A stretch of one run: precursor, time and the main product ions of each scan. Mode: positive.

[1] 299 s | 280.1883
mz[201.0465]=7 mz[248.8626]=4 mz[261.9318]=5 mz[278.1901]=6 mz[280.1852]=100

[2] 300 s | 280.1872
mz[85.1037]=100 mz[204.0910]=43 mz[233.0779]=76 mz[235.1175]=72 mz[261.1387]=66 mz[261.1931]=58 mz[271.0993]=59

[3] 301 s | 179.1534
mz[120.0582]=12 mz[123.0920]=4 mz[179.1517]=100

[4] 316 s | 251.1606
mz[191.0717]=8 mz[195.0936]=9 mz[224.1702]=13 mz[224.8745]=4 mz[251.1582]=100

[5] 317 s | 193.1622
mz[135.1171]=49 mz[137.1061]=100

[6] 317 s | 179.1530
mz[149.0528]=13 mz[150.0099]=15 mz[172.9553]=10 mz[179.1518]=100

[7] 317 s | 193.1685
mz[137.0584]=100

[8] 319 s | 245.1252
mz[124.1020]=24 mz[175.0999]=100 mz[197.1185]=98 mz[228.1223]=88

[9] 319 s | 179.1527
mz[91.0510]=21 mz[105.0359]=15 mz[123.0889]=15 mz[132.0845]=20 mz[179.1549]=100

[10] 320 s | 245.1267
mz[86.0980]=21 mz[124.0705]=16 mz[147.0638]=13 mz[227.2030]=8 mz[241.0546]=13 mz[245.1230]=100

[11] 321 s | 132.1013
mz[86.0967]=36 mz[132.1005]=100

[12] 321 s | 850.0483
mz[92.0246]=8 mz[173.0701]=8 mz[217.1182]=8 mz[226.1120]=7 mz[245.9398]=5 mz[246.9200]=8 mz[259.1651]=7 mz[269.9505]=8 mz[287.9810]=7 mz[294.9443]=6 mz[319.9355]=7 mz[339.1825]=7 mz[339.9354]=7 mz[345.9876]=6 mz[348.9791]=7 mz[429.9610]=12 mz[433.2295]=11 mz[449.9978]=7 mz[454.9374]=6 mz[471.9851]=6 mz[508.0392]=8 mz[521.1609]=8 mz[543.9573]=7 mz[563.9573]=16 mz[583.9680]=6 mz[623.2949]=5 mz[627.9791]=6 mz[675.9185]=7 mz[675.9805]=14 mz[807.6345]=6 mz[807.9981]=100 mz[808.9536]=8 mz[808.9996]=38 mz[829.2206]=7 mz[847.2661]=7 mz[850.0381]=38

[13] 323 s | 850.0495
mz[185.9525]=6 mz[211.1420]=7 mz[215.0515]=5 mz[227.1262]=6 mz[227.9219]=6 mz[238.9668]=5 mz[245.9308]=7 mz[246.9207]=7 mz[299.9174]=13 mz[303.1150]=6 mz[315.1740]=6 mz[320.9105]=6 mz[329.9652]=7 mz[332.1049]=7 mz[339.9237]=9 mz[346.9758]=6 mz[348.9759]=5 mz[359.9515]=6 mz[371.9616]=5 mz[380.0992]=6 mz[414.2254]=6 mz[431.9417]=9 mz[436.9295]=5 mz[462.0200]=6 mz[498.9550]=5 mz[509.3666]=7 mz[543.9426]=7 mz[584.2911]=6 mz[635.9567]=5 mz[655.9669]=7 mz[675.9670]=12 mz[807.8629]=7 mz[808.0070]=100 mz[808.9869]=20 mz[809.0309]=6 mz[850.0555]=43

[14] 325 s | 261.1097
mz[98.0621]=26 mz[101.0596]=19 mz[219.0904]=18 mz[221.0135]=23 mz[223.2021]=4 mz[224.2222]=14 mz[240.0241]=19 mz[258.8705]=14 mz[261.1130]=100

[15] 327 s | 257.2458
mz[156.0792]=100 mz[187.1606]=60 mz[197.1315]=68 mz[202.0999]=51 mz[209.1872]=40 mz[212.1164]=34 mz[213.1416]=41 mz[227.1140]=38 mz[241.2822]=12

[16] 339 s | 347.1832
mz[83.0846]=74 mz[174.0871]=81 mz[211.1610]=78 mz[234.9376]=41 mz[251.1529]=86 mz[311.0374]=81 mz[324.0422]=29 mz[329.0973]=72 mz[335.1315]=100 mz[341.0628]=60

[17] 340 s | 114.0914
mz[96.0785]=18 mz[114.0911]=100

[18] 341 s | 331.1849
mz[197.1237]=6 mz[245.1033]=6 mz[249.0468]=5 mz[255.2358]=7 mz[270.1950]=5 mz[275.1361]=8 mz[276.1181]=4 mz[276.1543]=9 mz[291.1898]=4 mz[295.2329]=9 mz[307.0679]=6 mz[310.0060]=7 mz[328.8502]=4 mz[329.0720]=5 mz[329.1979]=12 mz[331.1857]=100

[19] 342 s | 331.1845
mz[137.0933]=8 mz[148.0596]=8 mz[194.8410]=7 mz[276.1569]=7 mz[279.1145]=5 mz[331.1852]=100

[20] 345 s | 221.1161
mz[105.0344]=9 mz[111.0423]=22 mz[133.1021]=6 mz[135.0634]=6 mz[137.0593]=15 mz[165.0508]=27 mz[166.0574]=8 mz[175.1129]=16 mz[179.1113]=7 mz[187.0253]=3 mz[193.1192]=21 mz[196.9823]=5 mz[219.1323]=8 mz[221.1124]=100

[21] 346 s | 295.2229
mz[130.0389]=17 mz[165.0538]=17 mz[166.0560]=17 mz[177.0912]=18 mz[187.1097]=15 mz[197.1185]=12 mz[236.1512]=11 mz[249.0196]=4 mz[249.1990]=11 mz[270.9876]=13 mz[293.2161]=14 mz[295.2235]=100

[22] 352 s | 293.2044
mz[189.0915]=27 mz[233.1126]=32 mz[246.1883]=37 mz[291.1856]=13 mz[291.2430]=100

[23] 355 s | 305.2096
mz[107.9633]=7 mz[205.1223]=7 mz[264.1912]=6 mz[295.8689]=5 mz[305.2072]=100

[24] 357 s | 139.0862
mz[120.0407]=38 mz[121.0777]=100 mz[122.0794]=20

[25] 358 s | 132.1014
mz[86.0950]=43 mz[132.1034]=100

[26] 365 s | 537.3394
mz[242.2835]=6 mz[249.0851]=5 mz[262.1024]=5 mz[295.0963]=6 mz[339.1576]=8 mz[383.1458]=4 mz[404.4768]=5 mz[409.2544]=7 mz[471.0032]=6 mz[477.0095]=6 mz[500.2128]=4 mz[503.3351]=2 mz[537.3382]=100

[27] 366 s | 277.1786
mz[80.9487]=22 mz[159.0755]=25 mz[160.0805]=21 mz[161.0900]=20 mz[165.0403]=16 mz[179.1049]=25 mz[180.1027]=27 mz[183.1151]=19 mz[201.1160]=32 mz[203.0955]=18 mz[221.0527]=31 mz[221.1140]=68 mz[222.1164]=28 mz[223.9186]=10 mz[231.0145]=27 mz[235.1647]=100 mz[236.1734]=39 mz[241.1721]=19 mz[243.2098]=16 mz[259.1708]=20

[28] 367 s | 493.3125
mz[219.1260]=11 mz[229.1615]=10 mz[242.2543]=12 mz[253.0503]=8 mz[267.9389]=13 mz[317.1504]=12 mz[392.2779]=8 mz[404.7985]=15 mz[430.9708]=5 mz[473.2932]=16 mz[491.1676]=16 mz[493.3092]=100

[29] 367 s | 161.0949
mz[133.1044]=10 mz[161.0937]=100

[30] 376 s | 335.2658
mz[289.2509]=10 mz[317.2427]=22 mz[318.2583]=11 mz[333.2771]=8 mz[335.2653]=100

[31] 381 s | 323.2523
mz[101.0635]=25 mz[167.9516]=16 mz[209.1158]=22 mz[258.9724]=14 mz[265.2135]=10 mz[281.1479]=10 mz[323.2536]=100

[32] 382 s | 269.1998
mz[211.1487]=9 mz[212.1377]=10 mz[213.1257]=18 mz[214.0115]=12 mz[235.2025]=12 mz[251.0847]=9 mz[269.2013]=100

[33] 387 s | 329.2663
mz[97.0578]=17 mz[97.1005]=16 mz[110.0725]=13 mz[163.1456]=12 mz[204.0764]=15 mz[225.2225]=8 mz[243.1991]=12 mz[253.2150]=11 mz[265.2460]=10 mz[281.0963]=12 mz[286.2777]=11 mz[304.2725]=13 mz[310.3087]=20 mz[311.3190]=16 mz[313.2778]=10 mz[327.3084]=12 mz[327.3385]=5 mz[329.2686]=100

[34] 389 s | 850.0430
mz[173.9910]=5 mz[226.9974]=6 mz[227.9230]=5 mz[233.9407]=6 mz[237.0058]=6 mz[237.0979]=5 mz[246.8641]=5 mz[289.9434]=9 mz[297.9361]=5 mz[326.9822]=6 mz[334.9254]=6 mz[348.9016]=6 mz[359.9220]=6 mz[370.9730]=6 mz[432.9345]=8 mz[436.9523]=5 mz[543.9542]=11 mz[544.3674]=5 mz[545.9149]=5 mz[563.3524]=5 mz[581.9586]=6 mz[583.9838]=7 mz[656.0174]=6 mz[657.9789]=7 mz[675.9957]=18 mz[682.2513]=5 mz[693.8883]=6 mz[750.3587]=7 mz[790.0031]=5 mz[790.9844]=7 mz[807.8710]=15 mz[808.0010]=100 mz[808.8858]=11 mz[808.9861]=30 mz[847.5305]=7 mz[847.9708]=7

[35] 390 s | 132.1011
mz[86.0965]=65 mz[132.1024]=100

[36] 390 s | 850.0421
mz[149.0424]=11 mz[161.0311]=11 mz[173.9970]=11 mz[229.9026]=9 mz[283.9731]=10 mz[299.9460]=14 mz[301.0814]=10 mz[337.9390]=11 mz[374.9350]=6 mz[379.2899]=9 mz[431.9058]=10 mz[451.9423]=11 mz[451.9679]=6 mz[471.9767]=6 mz[485.2039]=8 mz[498.2889]=8 mz[511.8340]=7 mz[517.7983]=7 mz[523.9390]=12 mz[544.7253]=9 mz[563.9544]=7 mz[571.0416]=9 mz[635.9609]=10 mz[655.9359]=6 mz[675.8939]=14 mz[675.9786]=14 mz[676.0017]=11 mz[676.9771]=7 mz[705.2815]=8 mz[792.5111]=7 mz[806.9423]=6 mz[807.8692]=7 mz[807.9849]=100 mz[808.9714]=14 mz[809.0518]=8 mz[850.0382]=53

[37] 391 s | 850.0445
mz[236.9508]=17 mz[246.9194]=14 mz[247.0143]=10 mz[248.9207]=13 mz[319.9250]=29 mz[338.9337]=11 mz[339.1533]=24 mz[345.2353]=15 mz[368.9748]=10 mz[379.0298]=15 mz[391.9419]=9 mz[408.1031]=12 mz[442.9112]=11 mz[452.1628]=11 mz[452.1935]=20 mz[461.9988]=15 mz[470.0701]=21 mz[502.1178]=10 mz[521.9536]=13 mz[523.9826]=15 mz[549.3151]=15 mz[551.0034]=12 mz[551.1866]=9 mz[572.2986]=13 mz[607.9346]=12 mz[675.9860]=26 mz[677.9322]=10 mz[694.0079]=10 mz[807.7042]=10 mz[807.9195]=37 mz[807.9995]=100 mz[808.9908]=44 mz[814.4874]=17 mz[831.2303]=17 mz[847.9509]=16 mz[850.0519]=49

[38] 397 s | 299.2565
mz[95.0839]=9 mz[107.9361]=10 mz[123.1166]=8 mz[165.1228]=15 mz[179.1318]=5 mz[225.1156]=14 mz[245.1539]=10 mz[245.2179]=6 mz[253.2361]=9 mz[258.2512]=8 mz[258.8369]=7 mz[263.2367]=23 mz[264.2358]=5 mz[265.2508]=12 mz[275.2324]=8 mz[275.2631]=13 mz[281.2545]=10 mz[289.0689]=12 mz[296.7785]=4 mz[297.2404]=18 mz[299.2528]=100

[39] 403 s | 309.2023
mz[137.0685]=22 mz[215.0330]=11 mz[273.8294]=11 mz[292.8390]=5 mz[303.1862]=14 mz[307.0277]=13 mz[307.2242]=8 mz[309.2034]=100

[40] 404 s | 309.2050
mz[177.0359]=72 mz[181.0910]=93 mz[206.0655]=100 mz[221.1270]=85 mz[249.1026]=63 mz[251.0154]=59 mz[254.8699]=43 mz[268.0401]=63 mz[278.2423]=74

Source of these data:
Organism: Staphylococcus pasteuri
Mass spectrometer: maXis
Material: bacterial culture supernatant extract
Medium: Tryptic Soy Broth
Extract: methanol
Setting: healthy human skin isolate
Title: Staphylococcus healthy skin isolates
MassIVE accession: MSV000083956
